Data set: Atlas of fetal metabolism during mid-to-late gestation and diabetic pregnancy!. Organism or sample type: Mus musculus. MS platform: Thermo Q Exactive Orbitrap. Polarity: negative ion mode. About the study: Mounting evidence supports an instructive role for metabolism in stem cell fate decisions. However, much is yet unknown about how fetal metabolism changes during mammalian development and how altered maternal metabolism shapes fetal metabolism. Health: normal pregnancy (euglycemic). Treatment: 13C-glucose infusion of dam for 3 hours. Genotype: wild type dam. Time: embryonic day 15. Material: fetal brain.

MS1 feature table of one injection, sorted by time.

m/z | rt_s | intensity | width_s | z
182.9702 | 494 | 6.6e4 | 15 | -
191.0472 | 494 | 5.2e4 | 25 | -
318.0569 | 494 | 4.4e4 | 15 | -
159.0275 | 494 | 3.9e4 | 25 | -
112.0101 | 494 | 2.2e4 | 18 | -
659.1086 | 497 | 1.5e5 | 15 | -
549.0957 | 497 | 1.5e5 | 18 | 1
349.0618 | 497 | 1.5e5 | 15 | -
162.0208 | 497 | 1.4e5 | 18 | -
274.1024 | 497 | 1.3e5 | 18 | -
162.0385 | 497 | 1.3e5 | 25 | -
206.0106 | 497 | 1.2e5 | 18 | -
83.0119 | 497 | 6.7e4 | 28 | -
558.0589 | 497 | 6.4e4 | 21 | -
307.0516 | 497 | 5.9e4 | 12 | -
260.0212 | 497 | 5.4e4 | 25 | -
975.1996 | 497 | 5.4e4 | 12 | -
530.1010 | 497 | 5.2e4 | 15 | -
416.0229 | 497 | 3.8e4 | 15 | -
208.0441 | 497 | 3.4e4 | 52 | -
147.0331 | 497 | 3.3e4 | 15 | -
679.1220 | 497 | 3.2e4 | 12 | -
304.0585 | 497 | 3.2e4 | 25 | -
144.0280 | 497 | 3.1e4 | 19 | -
498.0996 | 497 | 2.7e4 | 15 | -
122.0308 | 497 | 1.9e4 | 43 | -
130.0205 | 500 | 1.8e5 | 34 | 1
229.0096 | 500 | 1.5e5 | 18 | -
346.0281 | 500 | 9.2e4 | 12 | -
409.0398 | 500 | 9.1e4 | 15 | -
192.9859 | 500 | 9.0e4 | 15 | -
203.0650 | 500 | 8.8e4 | 21 | -
290.0318 | 500 | 5.4e4 | 25 | -
478.0859 | 500 | 5.0e4 | 15 | -
571.0772 | 500 | 4.8e4 | 15 | -
149.0322 | 500 | 4.5e4 | 58 | -
194.0104 | 500 | 4.4e4 | 12 | -
248.9816 | 500 | 4.1e4 | 15 | -
183.0274 | 500 | 3.8e4 | 25 | -
129.0011 | 500 | 3.3e4 | 31 | -
509.0772 | 500 | 3.2e4 | 12 | -
391.0292 | 500 | 2.9e4 | 12 | -
261.1475 | 500 | 2.7e4 | 156 | -
239.0144 | 500 | 2.7e4 | 15 | -
247.0468 | 500 | 2.4e4 | 18 | -
129.0329 | 500 | 2.4e4 | 46 | -
184.9505 | 500 | 2.4e4 | 37 | -
80.9728 | 500 | 2.1e4 | 18 | -
94.9684 | 500 | 1.6e4 | 46 | -
495.0380 | 503 | 1.6e5 | 16 | -
119.0236 | 503 | 1.1e5 | 9 | -
229.0808 | 503 | 9.7e4 | 18 | -
182.9349 | 503 | 9.0e4 | 40 | -
427.0498 | 503 | 7.9e4 | 18 | -
355.0489 | 503 | 6.0e4 | 18 | -
337.0385 | 503 | 5.7e4 | 21 | -
191.0086 | 503 | 5.6e4 | 25 | -
191.0451 | 503 | 5.1e4 | 27 | -
147.0077 | 503 | 5.0e4 | 34 | -
150.9922 | 503 | 4.8e4 | 28 | -
313.0016 | 503 | 4.6e4 | 25 | -
698.1307 | 503 | 4.2e4 | 12 | -
385.0478 | 503 | 3.9e4 | 13 | -
224.0211 | 503 | 3.8e4 | 15 | -
498.0720 | 503 | 3.4e4 | 12 | -
294.9910 | 503 | 3.2e4 | 34 | -
390.9782 | 503 | 2.8e4 | 19 | -
208.9954 | 503 | 2.6e4 | 18 | -
246.9594 | 503 | 1.8e4 | 34 | -
227.9903 | 503 | 1.6e4 | 31 | -
113.0587 | 503 | 1.5e4 | 28 | -
533.0614 | 506 | 2.2e5 | 16 | 1
232.0082 | 506 | 8.9e4 | 16 | -
362.0289 | 506 | 6.1e4 | 22 | -
147.0219 | 506 | 4.0e4 | 25 | -
147.0338 | 506 | 3.9e4 | 22 | -
345.0077 | 506 | 3.8e4 | 13 | -
144.0042 | 506 | 3.5e4 | 28 | -
789.1340 | 506 | 3.4e4 | 13 | -
326.0355 | 506 | 3.3e4 | 16 | -
280.0203 | 506 | 2.7e4 | 16 | -
91.0292 | 506 | 2.3e4 | 173 | -
365.0485 | 506 | 2.3e4 | 40 | -
159.0642 | 506 | 2.2e4 | 46 | -
192.0158 | 510 | 2.1e5 | 19 | -
637.0529 | 510 | 2.0e5 | 12 | -
258.0363 | 510 | 1.9e5 | 22 | -
171.0389 | 510 | 1.8e5 | 19 | -
253.0478 | 510 | 1.7e5 | 28 | -
379.0254 | 510 | 1.6e5 | 16 | -
448.0007 | 510 | 1.5e5 | 19 | -
612.0890 | 510 | 1.3e5 | 15 | -
628.0516 | 510 | 1.3e5 | 16 | -
189.0494 | 510 | 8.2e4 | 19 | -
750.0525 | 510 | 7.5e4 | 12 | -
120.9787 | 510 | 4.8e4 | 19 | -
122.0226 | 510 | 3.7e4 | 46 | -
319.0407 | 510 | 3.4e4 | 16 | -
151.5185 | 510 | 2.8e4 | 12 | -
232.4952 | 510 | 2.8e4 | 19 | -
166.0204 | 510 | 2.4e4 | 43 | -
401.0027 | 510 | 2.0e4 | 12 | -
210.9992 | 510 | 1.7e4 | 18 | -
254.2467 | 510 | 1.5e4 | 25 | -
290.9653 | 513 | 1.7e5 | 19 | -
429.0283 | 513 | 1.7e5 | 22 | 1
853.0450 | 513 | 1.5e5 | 12 | -
361.0149 | 513 | 1.5e5 | 15 | -
166.0123 | 513 | 1.2e5 | 28 | -
447.9871 | 513 | 1.2e5 | 22 | 1
168.9886 | 513 | 1.2e5 | 19 | -
140.0260 | 513 | 1.1e5 | 31 | -
191.9950 | 513 | 9.1e4 | 19 | -
182.9869 | 513 | 8.8e4 | 79 | -
606.0282 | 513 | 6.7e4 | 15 | -
503.9951 | 513 | 6.4e4 | 16 | -
202.0699 | 513 | 5.7e4 | 28 | -
312.0230 | 513 | 5.5e4 | 12 | -
400.0521 | 513 | 4.3e4 | 19 | -
117.0310 | 513 | 4.3e4 | 16 | -
106.5052 | 513 | 4.3e4 | 19 | -
184.9860 | 513 | 3.1e4 | 117 | -
778.0738 | 513 | 2.9e4 | 12 | -
339.0543 | 513 | 2.8e4 | 12 | -
514.0475 | 513 | 2.3e4 | 12 | -
178.0698 | 513 | 2.3e4 | 12 | -
139.9897 | 516 | 1.7e5 | 12 | -
149.0344 | 516 | 1.5e5 | 22 | 1
115.0483 | 516 | 1.5e5 | 28 | -
351.0446 | 516 | 1.3e5 | 16 | -
73.0276 | 516 | 1.3e5 | 25 | -
193.0258 | 516 | 1.2e5 | 25 | -
464.0438 | 516 | 1.0e5 | 19 | -
120.0272 | 516 | 1.0e5 | 16 | -
212.5051 | 516 | 9.9e4 | 19 | -
426.0491 | 516 | 8.8e4 | 25 | -
182.9534 | 516 | 7.1e4 | 22 | -
589.0190 | 516 | 6.4e4 | 12 | -
492.0623 | 516 | 5.3e4 | 12 | -
730.0356 | 516 | 4.4e4 | 12 | -
192.0115 | 516 | 2.3e4 | 22 | -
171.9984 | 516 | 2.3e4 | 16 | -
708.0543 | 519 | 1.8e5 | 16 | 1
139.9985 | 519 | 1.5e5 | 19 | -
398.1270 | 519 | 1.4e5 | 19 | 1
849.0728 | 519 | 1.3e5 | 16 | 1
140.0162 | 519 | 1.2e5 | 25 | -
140.0324 | 519 | 9.0e4 | 16 | -
140.0181 | 519 | 8.6e4 | 22 | -
990.0905 | 519 | 6.7e4 | 16 | -
888.1054 | 519 | 4.5e4 | 12 | -
182.9442 | 519 | 3.4e4 | 22 | -
147.0096 | 519 | 3.0e4 | 19 | -
350.0464 | 519 | 2.7e4 | 16 | -
155.1056 | 519 | 1.7e4 | 16 | -
233.1007 | 519 | 1.7e4 | 19 | -
136.9893 | 519 | 1.4e4 | 13 | -
563.0643 | 522 | 2.2e5 | 16 | -
161.9914 | 522 | 2.1e5 | 22 | -
845.1006 | 522 | 2.0e5 | 13 | -
467.0870 | 522 | 1.8e5 | 19 | 1
141.0067 | 522 | 1.4e5 | 22 | -
351.0968 | 522 | 1.1e5 | 22 | -
260.0867 | 522 | 8.6e4 | 28 | -
585.0477 | 522 | 8.6e4 | 13 | -
233.0758 | 522 | 7.2e4 | 40 | -
323.0748 | 522 | 7.0e4 | 22 | -
180.0022 | 522 | 6.3e4 | 22 | -
454.5680 | 522 | 4.0e4 | 13 | -
182.9772 | 522 | 3.9e4 | 16 | -
464.0012 | 522 | 3.2e4 | 13 | -
172.0228 | 522 | 3.2e4 | 37 | -
539.1449 | 522 | 3.2e4 | 13 | -
464.0930 | 522 | 3.0e4 | 16 | -
184.0592 | 522 | 2.7e4 | 43 | -
254.0511 | 522 | 1.9e4 | 19 | -
128.0695 | 522 | 1.8e4 | 22 | -
444.0282 | 525 | 2.2e5 | 16 | -
219.0599 | 525 | 1.2e5 | 16 | -
295.0788 | 525 | 1.2e5 | 16 | -
340.9946 | 525 | 1.2e5 | 16 | -
167.9950 | 525 | 1.1e5 | 22 | -
140.0222 | 525 | 9.1e4 | 19 | -
217.9868 | 525 | 9.0e4 | 19 | -
407.1038 | 525 | 8.6e4 | 13 | -
726.0648 | 525 | 6.8e4 | 13 | -
223.9918 | 525 | 5.8e4 | 22 | -
201.0495 | 525 | 5.6e4 | 16 | -
179.9895 | 525 | 5.0e4 | 22 | -
447.0917 | 525 | 4.9e4 | 19 | -
276.0814 | 525 | 4.8e4 | 16 | -
195.9671 | 525 | 4.4e4 | 16 | -
231.0253 | 525 | 3.8e4 | 19 | -
160.0228 | 525 | 3.6e4 | 37 | -
78.9648 | 525 | 3.1e4 | 34 | -
264.0348 | 525 | 3.0e4 | 44 | -
317.1440 | 525 | 3.0e4 | 13 | -
318.9841 | 525 | 2.7e4 | 13 | -
184.9332 | 525 | 2.4e4 | 19 | -
282.0254 | 525 | 2.1e4 | 13 | -
126.0288 | 525 | 1.7e4 | 47 | -
147.0188 | 528 | 2.2e5 | 16 | -
221.0578 | 528 | 2.2e5 | 22 | -
102.0257 | 528 | 9.1e4 | 16 | -
303.0922 | 528 | 8.6e4 | 16 | -
182.9361 | 528 | 8.2e4 | 19 | -
246.0710 | 528 | 6.6e4 | 19 | -
274.1387 | 528 | 6.1e4 | 19 | -
148.0224 | 528 | 5.1e4 | 16 | -
172.9558 | 528 | 4.2e4 | 40 | -
161.0067 | 528 | 4.0e4 | 19 | -
182.9475 | 528 | 2.8e4 | 100 | -
118.9965 | 528 | 2.4e4 | 53 | -
182.9805 | 528 | 2.1e4 | 25 | -
123.8999 | 528 | 1.7e4 | 16 | -
379.0046 | 531 | 1.9e5 | 13 | -
219.9758 | 531 | 1.5e5 | 28 | -
715.9748 | 531 | 1.3e5 | 12 | -
364.0621 | 531 | 1.1e5 | 12 | -
400.9862 | 531 | 1.0e5 | 13 | -
297.9531 | 531 | 7.3e4 | 13 | -
240.0161 | 531 | 7.2e4 | 28 | -
319.0341 | 531 | 6.8e4 | 12 | -
210.0056 | 531 | 2.7e4 | 22 | -
136.0215 | 535 | 1.9e5 | 12 | -
96.9564 | 535 | 1.4e5 | 12 | -
574.9564 | 535 | 1.4e5 | 12 | -
259.9685 | 535 | 1.3e5 | 19 | -
420.0181 | 535 | 1.3e5 | 16 | -
357.9444 | 535 | 1.2e5 | 28 | -
476.9806 | 535 | 9.8e4 | 12 | -
291.0099 | 535 | 9.0e4 | 16 | -
287.9925 | 535 | 7.5e4 | 22 | -
163.0226 | 535 | 7.0e4 | 56 | -
252.0369 | 535 | 6.9e4 | 38 | -
445.0142 | 535 | 6.5e4 | 16 | -
694.9150 | 535 | 5.4e4 | 12 | -
194.9946 | 535 | 3.4e4 | 19 | -
248.0759 | 535 | 2.0e4 | 19 | -
96.9772 | 538 | 1.8e5 | 16 | -
132.9944 | 538 | 1.6e5 | 12 | -
672.9329 | 538 | 1.5e5 | 12 | -
103.0016 | 538 | 1.2e5 | 22 | -
455.9210 | 538 | 1.0e5 | 22 | -
326.9858 | 538 | 1.0e5 | 16 | -
431.0325 | 538 | 9.3e4 | 12 | -
96.9602 | 538 | 8.0e4 | 25 | -
770.9093 | 538 | 7.9e4 | 12 | -
196.8924 | 538 | 7.0e4 | 31 | -
203.0650 | 538 | 6.0e4 | 19 | -
553.8969 | 538 | 5.0e4 | 28 | -
621.9699 | 538 | 4.4e4 | 19 | -
555.8602 | 538 | 4.3e4 | 19 | -
314.9903 | 538 | 3.9e4 | 15 | -
311.1661 | 538 | 3.7e4 | 63 | -
792.8909 | 538 | 3.7e4 | 12 | -
386.9694 | 538 | 3.6e4 | 15 | -
503.1576 | 538 | 3.1e4 | 19 | -
280.0332 | 538 | 3.0e4 | 31 | -
489.9889 | 538 | 2.5e4 | 16 | -
113.0224 | 538 | 2.2e4 | 19 | -
320.0725 | 541 | 2.2e5 | 22 | -
220.8815 | 541 | 2.0e5 | 22 | -
133.0058 | 541 | 1.9e5 | 22 | -
179.0604 | 541 | 1.2e5 | 22 | -
336.8681 | 541 | 8.9e4 | 15 | -
629.8910 | 541 | 8.8e4 | 15 | -
280.0109 | 541 | 6.8e4 | 22 | -
194.9588 | 541 | 6.8e4 | 19 | -
105.0173 | 541 | 6.7e4 | 59 | -
318.8578 | 541 | 6.1e4 | 15 | -
651.8727 | 541 | 5.3e4 | 22 | -
179.0667 | 541 | 4.5e4 | 22 | -
182.9947 | 541 | 4.0e4 | 57 | -
78.9495 | 541 | 2.9e4 | 34 | -
272.9996 | 541 | 2.8e4 | 12 | -
346.9838 | 541 | 2.7e4 | 28 | -
293.0254 | 541 | 2.6e4 | 12 | -
454.9724 | 544 | 2.2e5 | 25 | 1
560.1355 | 544 | 2.0e5 | 16 | 1
96.9789 | 544 | 1.7e5 | 15 | -
133.0163 | 544 | 1.7e5 | 22 | -
414.8424 | 544 | 1.7e5 | 22 | -
96.9643 | 544 | 1.4e5 | 15 | -
360.0064 | 544 | 1.4e5 | 22 | 1
488.8729 | 544 | 1.3e5 | 19 | -
397.0761 | 544 | 1.3e5 | 25 | -
404.0498 | 544 | 1.3e5 | 38 | -
610.7942 | 544 | 1.1e5 | 19 | -
122.9048 | 544 | 1.0e5 | 22 | -
133.0326 | 544 | 9.6e4 | 19 | -
263.0354 | 544 | 8.8e4 | 28 | -
139.0048 | 544 | 8.0e4 | 25 | -
134.0335 | 544 | 7.6e4 | 19 | -
268.9811 | 544 | 7.2e4 | 22 | -
137.9383 | 544 | 7.1e4 | 22 | -
125.0222 | 544 | 7.0e4 | 22 | -
225.0594 | 544 | 6.7e4 | 19 | -
96.9634 | 544 | 6.5e4 | 22 | -
382.9924 | 544 | 6.4e4 | 16 | -
398.8828 | 544 | 6.2e4 | 16 | -
412.8660 | 544 | 6.2e4 | 31 | -
836.9532 | 544 | 4.1e4 | 13 | -
496.8585 | 544 | 4.0e4 | 16 | -
135.0359 | 544 | 3.9e4 | 28 | -
662.9832 | 544 | 3.4e4 | 16 | -
608.8309 | 544 | 3.3e4 | 22 | -
73.2303 | 544 | 3.2e4 | 12 | -
219.0464 | 544 | 2.4e4 | 22 | -
434.8468 | 544 | 2.0e4 | 25 | -
96.9575 | 547 | 2.2e5 | 25 | -
179.0456 | 547 | 2.2e5 | 19 | -
179.0473 | 547 | 1.8e5 | 19 | -
135.9429 | 547 | 1.8e5 | 22 | -
265.0405 | 547 | 1.8e5 | 25 | -
367.1019 | 547 | 1.7e5 | 19 | -
284.0202 | 547 | 1.7e5 | 16 | -
276.0226 | 547 | 1.6e5 | 16 | -
363.0165 | 547 | 1.4e5 | 22 | -
432.8528 | 547 | 1.4e5 | 19 | -
543.0252 | 547 | 1.2e5 | 22 | -
225.9826 | 547 | 1.2e5 | 16 | -
274.0230 | 547 | 1.1e5 | 13 | -
510.8563 | 547 | 9.8e4 | 25 | -
201.0357 | 547 | 9.0e4 | 31 | -
738.9782 | 547 | 8.6e4 | 16 | -
272.9217 | 547 | 8.5e4 | 25 | -
255.9105 | 547 | 7.9e4 | 25 | -
398.9520 | 547 | 7.8e4 | 19 | -
118.0116 | 547 | 7.6e4 | 19 | -
261.0357 | 547 | 6.4e4 | 19 | -
239.0750 | 547 | 6.0e4 | 22 | -
496.9280 | 547 | 5.7e4 | 16 | -
394.8429 | 547 | 5.3e4 | 25 | -
141.0171 | 547 | 5.2e4 | 22 | -
194.9295 | 547 | 5.2e4 | 15 | -
235.0114 | 547 | 5.0e4 | 22 | -
72.9911 | 547 | 4.9e4 | 25 | -
335.0987 | 547 | 4.7e4 | 28 | -
219.0339 | 547 | 4.5e4 | 25 | -
362.0119 | 547 | 4.5e4 | 13 | -
366.1056 | 547 | 4.2e4 | 19 | -
176.9577 | 547 | 4.2e4 | 19 | -
179.0225 | 547 | 3.9e4 | 16 | -
396.0794 | 547 | 3.5e4 | 16 | -
325.1814 | 547 | 3.2e4 | 94 | -
249.1474 | 547 | 3.1e4 | 172 | -
177.0383 | 547 | 3.1e4 | 44 | -
460.9919 | 547 | 2.9e4 | 12 | -
192.0489 | 547 | 2.8e4 | 13 | -
428.8533 | 547 | 2.6e4 | 25 | -
262.0304 | 550 | 1.7e5 | 25 | -
194.9719 | 550 | 1.6e5 | 22 | -
308.0550 | 550 | 1.5e5 | 38 | -
394.0641 | 550 | 1.5e5 | 25 | -
396.9882 | 550 | 1.5e5 | 25 | -
179.0782 | 550 | 1.4e5 | 22 | -
316.9515 | 550 | 1.1e5 | 19 | -
134.0312 | 550 | 9.0e4 | 13 | -
198.9155 | 550 | 7.8e4 | 34 | -
355.0074 | 550 | 7.7e4 | 28 | -
133.0203 | 550 | 6.6e4 | 22 | -
256.9079 | 550 | 6.0e4 | 22 | -
641.0012 | 550 | 5.8e4 | 22 | -
137.0228 | 550 | 5.4e4 | 22 | -
276.9681 | 550 | 4.7e4 | 13 | -
362.9932 | 550 | 4.5e4 | 25 | -
351.0348 | 550 | 4.4e4 | 19 | -
292.9720 | 550 | 4.4e4 | 19 | -
232.9002 | 550 | 3.7e4 | 22 | -
330.8767 | 550 | 3.6e4 | 25 | -
374.9442 | 550 | 3.6e4 | 16 | -
416.9626 | 550 | 3.2e4 | 16 | -
115.0143 | 550 | 3.0e4 | 19 | -
601.9827 | 550 | 2.9e4 | 13 | -
457.9822 | 550 | 2.9e4 | 19 | -
315.9548 | 550 | 2.6e4 | 13 | -
292.0407 | 553 | 2.1e5 | 19 | -
390.0167 | 553 | 1.4e5 | 16 | -
293.0441 | 553 | 1.4e5 | 19 | -
349.0189 | 553 | 1.4e5 | 25 | 1
133.0022 | 553 | 1.4e5 | 19 | -
132.9716 | 553 | 1.1e5 | 13 | -
133.0237 | 553 | 9.5e4 | 25 | -
484.9826 | 553 | 9.5e4 | 16 | -
269.9757 | 553 | 9.3e4 | 16 | -
391.0199 | 553 | 9.0e4 | 13 | -
364.9415 | 553 | 8.6e4 | 13 | -
312.9749 | 553 | 8.4e4 | 22 | -
314.8777 | 553 | 8.2e4 | 31 | -
132.9989 | 553 | 7.6e4 | 13 | -
303.0098 | 553 | 7.1e4 | 19 | -
434.8606 | 553 | 6.9e4 | 22 | -
182.9530 | 553 | 6.7e4 | 22 | -
294.0472 | 553 | 6.5e4 | 16 | -
133.0039 | 553 | 6.4e4 | 25 | -
348.0228 | 553 | 5.4e4 | 22 | -
504.0070 | 553 | 5.2e4 | 28 | -
532.8374 | 553 | 5.2e4 | 22 | -
179.0703 | 553 | 4.0e4 | 31 | -
